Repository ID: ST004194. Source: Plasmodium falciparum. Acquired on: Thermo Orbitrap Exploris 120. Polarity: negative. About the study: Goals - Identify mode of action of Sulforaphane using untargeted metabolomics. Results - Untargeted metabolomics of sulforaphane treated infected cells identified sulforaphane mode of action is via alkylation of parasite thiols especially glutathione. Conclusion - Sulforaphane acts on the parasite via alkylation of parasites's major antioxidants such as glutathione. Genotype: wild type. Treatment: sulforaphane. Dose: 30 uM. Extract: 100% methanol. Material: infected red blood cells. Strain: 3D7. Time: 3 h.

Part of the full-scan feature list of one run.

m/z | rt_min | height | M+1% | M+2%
91.040 | 8.25 | 2.4e5 | - | -
215.056 | 8.25 | 6.4e4 | - | -
299.092 | 8.27 | 6.0e5 | - | -
79.957 | 8.27 | 2.9e5 | - | -
715.284 | 8.27 | 2.1e5 | - | -
689.466 | 8.27 | 1.3e5 | - | -
478.199 | 8.27 | 6.6e4 | - | -
692.427 | 8.29 | 2.4e5 | - | -
113.061 | 8.29 | 6.2e4 | - | -
241.091 | 8.29 | 6.1e4 | - | -
203.834 | 8.29 | 5.8e4 | - | -
237.081 | 8.30 | 6.4e5 | - | -
237.072 | 8.30 | 2.5e5 | - | -
199.134 | 8.30 | 8.4e4 | - | -
91.030 | 8.30 | 8.2e4 | - | -
203.074 | 8.30 | 6.4e4 | - | -
79.255 | 8.30 | 5.8e4 | - | -
237.079 | 8.32 | 4.9e5 | - | -
237.106 | 8.32 | 4.5e5 | - | -
953.385 | 8.32 | 2.5e5 | 44 | -
93.020 | 8.33 | 7.7e4 | - | -
196.867 | 8.33 | 5.9e4 | - | -
178.067 | 8.35 | 6.8e4 | - | -
714.292 | 8.36 | 4.1e5 | - | -
260.133 | 8.36 | 9.4e4 | - | -
132.868 | 8.36 | 6.6e4 | - | -
237.047 | 8.36 | 6.0e4 | - | -
201.113 | 8.38 | 6.9e4 | - | -
237.042 | 8.39 | 7.0e4 | - | -
98.025 | 8.41 | 1.2e5 | - | -
305.249 | 8.41 | 9.2e4 | - | -
371.066 | 8.41 | 6.9e4 | - | -
235.170 | 8.41 | 6.1e4 | - | -
463.260 | 8.42 | 3.5e5 | 31 | -
76.715 | 8.42 | 2.7e5 | - | -
689.467 | 8.42 | 1.2e5 | - | -
267.233 | 8.42 | 6.1e4 | - | -
689.388 | 8.44 | 1.2e5 | - | -
925.380 | 8.44 | 6.3e4 | - | -
185.075 | 8.45 | 7.7e4 | - | -
313.078 | 8.45 | 7.3e4 | - | -
184.098 | 8.47 | 6.2e4 | - | -
173.082 | 8.48 | 1.3e5 | - | -
93.021 | 8.48 | 7.6e4 | - | -
441.166 | 8.50 | 2.8e5 | 21 | -
498.232 | 8.50 | 1.9e5 | - | -
611.272 | 8.50 | 1.2e5 | - | -
373.173 | 8.50 | 8.6e4 | - | -
471.177 | 8.50 | 7.3e4 | - | -
258.098 | 8.50 | 6.2e4 | - | -
686.278 | 8.51 | 1.6e5 | - | -
544.175 | 8.51 | 1.6e5 | 24 | -
96.009 | 8.51 | 1.3e5 | - | -
275.047 | 8.51 | 7.5e4 | - | -
736.275 | 8.51 | 7.2e4 | - | -
335.068 | 8.53 | 3.0e5 | - | -
384.145 | 8.53 | 1.1e5 | - | -
116.035 | 8.53 | 9.9e4 | - | -
352.064 | 8.53 | 8.0e4 | - | -
155.010 | 8.53 | 6.2e4 | - | -
592.269 | 8.54 | 1.8e5 | 27 | -
267.073 | 8.54 | 1.5e5 | - | -
637.349 | 8.54 | 1.4e5 | - | -
423.093 | 8.54 | 1.1e5 | - | -
708.260 | 8.54 | 9.5e4 | - | -
93.020 | 8.54 | 8.7e4 | - | -
267.066 | 8.54 | 8.1e4 | - | -
524.178 | 8.54 | 7.6e4 | - | -
505.172 | 8.54 | 6.1e4 | - | -
259.073 | 8.56 | 4.9e5 | 10 | -
534.235 | 8.56 | 9.0e4 | - | -
512.203 | 8.56 | 6.7e4 | - | -
143.916 | 8.57 | 1.6e5 | - | -
101.734 | 8.57 | 1.0e5 | - | -
426.135 | 8.57 | 9.4e4 | - | -
548.321 | 8.57 | 7.2e4 | - | -
784.150 | 8.59 | 1.9e5 | 30 | -
411.057 | 8.59 | 1.7e5 | - | -
203.067 | 8.59 | 6.8e4 | - | -
354.170 | 8.61 | 7.6e4 | - | -
217.108 | 8.61 | 6.9e4 | - | -
147.049 | 8.61 | 6.7e4 | - | -
659.268 | 8.61 | 6.6e4 | - | -
171.066 | 8.62 | 6.0e5 | - | -
139.007 | 8.62 | 6.7e4 | - | -
404.155 | 8.62 | 6.4e4 | - | -
296.136 | 8.64 | 8.5e4 | - | -
316.151 | 8.64 | 6.4e4 | - | -
399.250 | 8.65 | 2.0e5 | - | -
715.470 | 8.65 | 1.6e5 | - | -
306.219 | 8.65 | 9.1e4 | - | -
265.148 | 8.65 | 7.5e4 | - | -
718.488 | 8.65 | 7.3e4 | - | -
117.929 | 8.65 | 6.9e4 | - | -
822.583 | 8.65 | 5.8e4 | - | -
164.035 | 8.67 | 1.5e5 | - | -
787.533 | 8.67 | 9.6e4 | - | -
861.550 | 8.67 | 5.7e4 | - | -
226.164 | 8.68 | 4.3e5 | - | -
598.381 | 8.70 | 1.3e5 | - | -
225.099 | 8.70 | 7.2e4 | - | -
93.020 | 8.70 | 6.3e4 | - | -
377.142 | 8.71 | 2.3e5 | - | -
716.475 | 8.71 | 8.8e4 | - | -
618.391 | 8.71 | 7.4e4 | - | -
469.340 | 8.71 | 6.5e4 | - | -
766.540 | 8.71 | 6.3e4 | - | -
713.474 | 8.73 | 5.1e5 | - | -
144.030 | 8.73 | 2.8e5 | - | -
745.542 | 8.73 | 1.9e5 | - | -
611.402 | 8.73 | 1.3e5 | - | -
773.486 | 8.73 | 6.9e4 | 66 | 53
846.587 | 8.73 | 6.1e4 | - | -
227.092 | 8.74 | 8.0e4 | - | -
677.443 | 8.74 | 7.9e4 | - | -
206.047 | 8.76 | 1.2e5 | - | -
503.352 | 8.76 | 9.0e4 | - | -
75.278 | 8.76 | 7.2e4 | - | -
355.098 | 8.76 | 6.8e4 | - | -
758.556 | 8.77 | 3.8e5 | - | -
955.689 | 8.77 | 3.4e5 | - | -
157.051 | 8.77 | 3.2e5 | - | -
437.168 | 8.77 | 2.5e5 | - | -
531.255 | 8.77 | 7.5e4 | - | -
473.311 | 8.77 | 7.5e4 | - | -
957.695 | 8.77 | 6.7e4 | - | -
261.138 | 8.77 | 5.8e4 | - | -
126.020 | 8.79 | 1.6e5 | - | -
679.504 | 8.79 | 1.6e5 | - | -
745.513 | 8.79 | 1.5e5 | 49 | 23
353.158 | 8.79 | 8.0e4 | - | -
489.312 | 8.79 | 7.6e4 | - | -
577.771 | 8.79 | 5.7e4 | - | -
591.344 | 8.80 | 3.9e5 | - | -
233.078 | 8.80 | 2.8e5 | 11 | -
105.936 | 8.80 | 2.1e5 | - | -
596.366 | 8.80 | 1.4e5 | - | -
172.958 | 8.80 | 8.4e4 | - | -
127.076 | 8.82 | 2.1e5 | - | -
717.485 | 8.82 | 1.5e5 | - | -
970.708 | 8.82 | 1.4e5 | - | -
176.002 | 8.82 | 8.5e4 | - | -
235.121 | 8.82 | 7.9e4 | - | -
796.436 | 8.82 | 7.5e4 | - | -
517.368 | 8.82 | 6.6e4 | - | -
187.097 | 8.83 | 2.4e5 | - | -
308.057 | 8.83 | 1.1e5 | - | -
247.119 | 8.83 | 6.1e4 | - | -
189.088 | 8.83 | 6.0e4 | - | -
597.387 | 8.85 | 1.5e5 | 28 | -
771.568 | 8.85 | 1.2e5 | 43 | -
592.347 | 8.85 | 1.2e5 | - | -
759.560 | 8.85 | 1.1e5 | - | -
849.572 | 8.85 | 8.2e4 | - | -
363.120 | 8.85 | 7.3e4 | - | -
93.020 | 8.85 | 7.3e4 | - | -
549.305 | 8.85 | 6.7e4 | - | -
547.317 | 8.86 | 3.4e5 | - | -
714.478 | 8.86 | 1.9e5 | - | -
81.059 | 8.86 | 1.8e5 | - | -
795.434 | 8.86 | 1.5e5 | - | -
589.328 | 8.86 | 1.3e5 | - | -
82.616 | 8.86 | 1.1e5 | - | -
663.426 | 8.86 | 1.0e5 | - | -
983.720 | 8.86 | 9.4e4 | 64 | -
548.312 | 8.86 | 7.8e4 | - | -
616.372 | 8.86 | 7.0e4 | - | -
637.429 | 8.86 | 6.7e4 | 44 | -
488.272 | 8.86 | 6.4e4 | - | -
81.170 | 8.86 | 6.0e4 | - | -
600.380 | 8.86 | 6.0e4 | - | -
279.099 | 8.86 | 5.9e4 | - | -
148.044 | 8.88 | 4.1e5 | - | -
969.705 | 8.88 | 2.2e5 | - | -
956.692 | 8.88 | 1.9e5 | - | -
245.114 | 8.88 | 1.0e5 | - | -
227.104 | 8.88 | 6.9e4 | - | -
333.150 | 8.90 | 1.6e5 | - | -
513.211 | 8.90 | 1.1e5 | 41 | -
423.152 | 8.90 | 1.1e5 | - | -
533.253 | 8.90 | 7.9e4 | - | -
140.072 | 8.90 | 7.7e4 | - | -
817.512 | 8.90 | 7.5e4 | - | -
732.521 | 8.90 | 5.9e4 | - | -
667.440 | 8.90 | 5.9e4 | - | -
185.093 | 8.91 | 5.3e5 | - | -
194.906 | 8.91 | 1.6e5 | - | -
134.895 | 8.91 | 1.1e5 | - | -
445.699 | 8.91 | 1.0e5 | - | -
232.083 | 8.91 | 8.6e4 | - | -
534.197 | 8.94 | 1.0e5 | - | -
344.032 | 8.94 | 8.5e4 | - | -
892.406 | 8.96 | 1.5e5 | 54 | -
721.204 | 8.96 | 1.1e5 | 31 | -
179.056 | 8.97 | 1.0e5 | - | -
444.210 | 8.97 | 8.8e4 | - | -
582.085 | 8.97 | 5.8e4 | - | -
816.259 | 8.99 | 6.5e4 | 37 | -
152.535 | 9.02 | 6.3e5 | 16 | -
328.058 | 9.02 | 3.2e5 | - | -
583.030 | 9.02 | 1.6e5 | 29 | -
426.083 | 9.02 | 7.9e4 | - | -
992.197 | 9.02 | 6.0e4 | - | -
485.109 | 9.03 | 5.7e5 | 9 | -
306.087 | 9.03 | 1.4e5 | - | -
506.091 | 9.03 | 1.1e5 | - | -
483.082 | 9.05 | 2.6e5 | - | -
215.104 | 9.05 | 2.4e5 | - | -
483.086 | 9.05 | 2.2e5 | - | -
581.082 | 9.05 | 2.0e5 | - | -
306.067 | 9.05 | 1.5e5 | - | -
483.134 | 9.05 | 9.3e4 | - | -
82.278 | 9.05 | 8.0e4 | - | -
471.065 | 9.05 | 6.2e4 | - | -
989.200 | 9.06 | 3.2e5 | 44 | -
696.187 | 9.06 | 1.5e5 | - | -
258.098 | 9.06 | 1.1e5 | - | -
288.066 | 9.06 | 1.1e5 | - | -
201.077 | 9.06 | 9.6e4 | - | -
417.163 | 9.06 | 5.9e4 | - | -
761.297 | 9.08 | 2.0e5 | 41 | 24
487.096 | 9.08 | 1.8e5 | 26 | -
775.312 | 9.08 | 1.5e5 | 40 | -
191.020 | 9.08 | 1.3e5 | - | -
107.470 | 9.08 | 1.0e5 | - | -
254.078 | 9.08 | 1.0e5 | - | -
789.328 | 9.08 | 6.9e4 | - | -
272.089 | 9.09 | 6.1e5 | 11 | -
307.075 | 9.09 | 2.2e5 | - | -
803.496 | 9.09 | 1.4e5 | - | -
93.020 | 9.09 | 8.4e4 | - | -
507.083 | 9.11 | 7.9e4 | - | -
308.081 | 9.12 | 2.3e5 | - | -
609.103 | 9.12 | 1.5e5 | 33 | 27
991.196 | 9.12 | 1.3e5 | - | -
306.092 | 9.12 | 6.0e4 | - | -
1005.170 | 9.14 | 7.7e4 | - | -
344.023 | 9.14 | 7.5e4 | - | -
808.119 | 9.14 | 6.5e4 | - | -
260.089 | 9.17 | 1.0e5 | - | -
804.499 | 9.17 | 6.8e4 | - | -
124.991 | 9.18 | 1.6e5 | - | -
718.305 | 9.18 | 1.2e5 | 46 | -
328.046 | 9.18 | 1.2e5 | - | -
697.192 | 9.18 | 6.2e4 | - | -
505.087 | 9.20 | 5.6e5 | - | -
74.991 | 9.20 | 1.5e5 | - | -
790.189 | 9.20 | 7.8e4 | - | -
514.357 | 9.23 | 7.2e4 | - | -
514.304 | 9.24 | 1.5e5 | - | -
378.134 | 9.24 | 1.1e5 | - | -
514.299 | 9.26 | 1.8e5 | - | -
716.175 | 9.26 | 1.4e5 | 33 | -
79.957 | 9.26 | 7.6e4 | - | -
448.230 | 9.27 | 5.4e5 | 24 | -
82.278 | 9.27 | 1.4e5 | - | -
356.171 | 9.27 | 1.2e5 | - | -
462.246 | 9.29 | 1.8e5 | 24 | -
273.076 | 9.32 | 9.2e4 | - | -
225.099 | 9.34 | 1.6e5 | - | -
288.156 | 9.34 | 1.3e5 | - | -
93.020 | 9.35 | 6.5e4 | - | -
91.030 | 9.37 | 1.1e5 | - | -
175.072 | 9.40 | 1.5e5 | - | -
308.057 | 9.40 | 1.0e5 | - | -
618.391 | 9.40 | 8.3e4 | - | -
203.092 | 9.40 | 6.9e4 | - | -
211.084 | 9.41 | 3.0e5 | 11 | -
359.157 | 9.43 | 7.3e4 | - | -
624.337 | 9.46 | 6.3e4 | - | -
689.428 | 9.47 | 1.6e5 | 43 | -
245.114 | 9.49 | 4.0e5 | - | -
591.343 | 9.49 | 3.3e5 | - | -
128.072 | 9.49 | 2.3e5 | - | -
453.336 | 9.49 | 1.9e5 | 15 | -
969.705 | 9.49 | 1.9e5 | 64 | -
206.047 | 9.49 | 1.3e5 | - | -
528.237 | 9.49 | 1.1e5 | 61 | -
983.720 | 9.49 | 8.3e4 | - | -
355.098 | 9.49 | 7.1e4 | - | -
714.478 | 9.50 | 2.1e5 | - | -
251.115 | 9.50 | 7.1e4 | - | -
224.056 | 9.52 | 1.4e5 | - | -
503.352 | 9.52 | 8.1e4 | - | -
745.542 | 9.54 | 1.9e5 | - | -
485.159 | 9.54 | 6.1e4 | - | -
984.723 | 9.54 | 5.8e4 | - | -
745.513 | 9.55 | 1.6e5 | 52 | -
504.210 | 9.55 | 9.7e4 | 30 | -
759.559 | 9.55 | 8.6e4 | - | -
957.695 | 9.55 | 6.3e4 | - | -
713.474 | 9.57 | 5.3e5 | - | -
611.403 | 9.57 | 1.4e5 | - | -
377.142 | 9.58 | 2.1e5 | - | -
189.077 | 9.58 | 1.0e5 | - | -
771.568 | 9.58 | 9.0e4 | - | -
149.045 | 9.60 | 3.0e5 | - | -
859.345 | 9.60 | 6.8e4 | - | -
955.689 | 9.61 | 2.9e5 | - | -
93.020 | 9.61 | 7.2e4 | - | -
601.382 | 9.61 | 6.0e4 | - | -
715.470 | 9.63 | 1.8e5 | - | -
473.311 | 9.63 | 9.4e4 | - | -
426.163 | 9.63 | 7.2e4 | - | -
517.164 | 9.63 | 7.2e4 | - | -
81.170 | 9.63 | 5.7e4 | - | -
858.844 | 9.64 | 7.9e4 | - | -
209.067 | 9.66 | 8.0e4 | - | -
580.284 | 9.66 | 5.8e4 | - | -
731.528 | 9.67 | 2.7e5 | - | -
205.083 | 9.67 | 1.3e5 | - | -
389.168 | 9.67 | 7.3e4 | - | -
772.571 | 9.67 | 5.9e4 | - | -
547.317 | 9.69 | 2.9e5 | - | -
717.485 | 9.69 | 1.6e5 | 48 | -
81.059 | 9.69 | 1.6e5 | - | -
589.328 | 9.69 | 1.3e5 | - | -
150.042 | 9.69 | 1.1e5 | - | -
105.019 | 9.69 | 9.6e4 | - | -
87.009 | 9.70 | 5.6e5 | - | -
490.306 | 9.70 | 3.0e5 | - | -
623.333 | 9.70 | 1.8e5 | - | -
956.692 | 9.70 | 1.8e5 | - | -
572.080 | 9.70 | 1.3e5 | - | -
82.616 | 9.70 | 9.5e4 | - | -
337.104 | 9.70 | 8.6e4 | - | -
261.138 | 9.70 | 8.1e4 | - | -
93.020 | 9.70 | 6.7e4 | - | -
178.044 | 9.72 | 1.8e5 | - | -
200.056 | 9.72 | 7.8e4 | - | -
540.126 | 9.72 | 6.3e4 | - | -
630.380 | 9.73 | 3.8e5 | - | -
855.545 | 9.73 | 1.5e5 | 52 | 19
641.091 | 9.73 | 1.1e5 | - | -
633.176 | 9.75 | 9.8e4 | - | -
795.433 | 9.76 | 5.3e5 | 46 | 17
647.242 | 9.76 | 1.9e5 | 36 | -
143.916 | 9.76 | 1.9e5 | - | -
567.271 | 9.76 | 1.8e5 | - | -
587.231 | 9.76 | 1.8e5 | - | -
134.895 | 9.76 | 1.5e5 | - | -
195.906 | 9.76 | 1.5e5 | - | -
117.929 | 9.76 | 1.3e5 | - | -
485.159 | 9.76 | 1.3e5 | - | -
259.963 | 9.76 | 6.9e4 | - | -
368.157 | 9.78 | 7.7e4 | - | -
511.111 | 9.79 | 8.5e4 | - | -
464.174 | 9.79 | 8.0e4 | - | -
631.383 | 9.79 | 7.2e4 | - | -
236.077 | 9.81 | 2.3e5 | - | -
563.282 | 9.81 | 7.3e4 | - | -
732.521 | 9.81 | 5.9e4 | - | -
575.312 | 9.83 | 3.7e5 | 30 | -
499.100 | 9.83 | 2.0e5 | 17 | 16
593.323 | 9.83 | 1.6e5 | 40 | -
592.347 | 9.83 | 1.2e5 | - | -
444.246 | 9.83 | 7.9e4 | - | -
931.591 | 9.83 | 7.0e4 | - | -
209.060 | 9.83 | 6.5e4 | - | -
253.086 | 9.84 | 6.8e5 | - | -
705.423 | 9.84 | 2.4e5 | 32 | -
320.092 | 9.84 | 1.3e5 | - | -
716.475 | 9.84 | 7.2e4 | - | -
134.895 | 9.86 | 1.7e5 | - | -
117.929 | 9.86 | 1.3e5 | - | -
275.068 | 9.87 | 6.6e4 | - | -
321.049 | 9.89 | 7.0e4 | - | -
111.020 | 9.90 | 1.2e5 | - | -
697.380 | 9.90 | 8.6e4 | - | -
74.994 | 9.90 | 6.1e4 | - | -
122.976 | 9.92 | 1.5e5 | - | -
129.019 | 9.93 | 3.6e5 | - | -
164.035 | 9.93 | 1.3e5 | - | -
85.029 | 9.95 | 1.0e5 | - | -
166.984 | 9.98 | 1.0e5 | - | -
405.096 | 9.98 | 6.7e4 | - | -
364.118 | 9.99 | 4.6e5 | - | -
172.958 | 9.99 | 1.7e5 | - | -
421.681 | 9.99 | 1.0e5 | - | -
100.986 | 9.99 | 6.7e4 | - | -
132.868 | 9.99 | 5.9e4 | - | -
305.045 | 10.01 | 3.2e5 | - | -
232.094 | 10.01 | 1.3e5 | - | -
487.252 | 10.02 | 2.0e5 | 25 | -
533.253 | 10.02 | 1.0e5 | 33 | -
376.136 | 10.04 | 3.4e5 | - | -
632.402 | 10.06 | 1.1e5 | - | -
844.370 | 10.06 | 1.0e5 | - | -
365.122 | 10.06 | 7.6e4 | - | -
93.020 | 10.09 | 7.1e4 | - | -
632.173 | 10.10 | 2.2e5 | - | -
858.570 | 10.10 | 8.1e4 | 45 | -
413.136 | 10.10 | 6.6e4 | - | -
263.071 | 10.10 | 5.7e4 | - | -
587.366 | 10.12 | 4.5e5 | 30 | -
391.154 | 10.12 | 4.3e5 | - | -
202.049 | 10.12 | 2.1e5 | - | -
664.118 | 10.12 | 2.0e5 | 25 | -
164.039 | 10.12 | 1.1e5 | - | -
288.120 | 10.12 | 7.2e4 | - | -
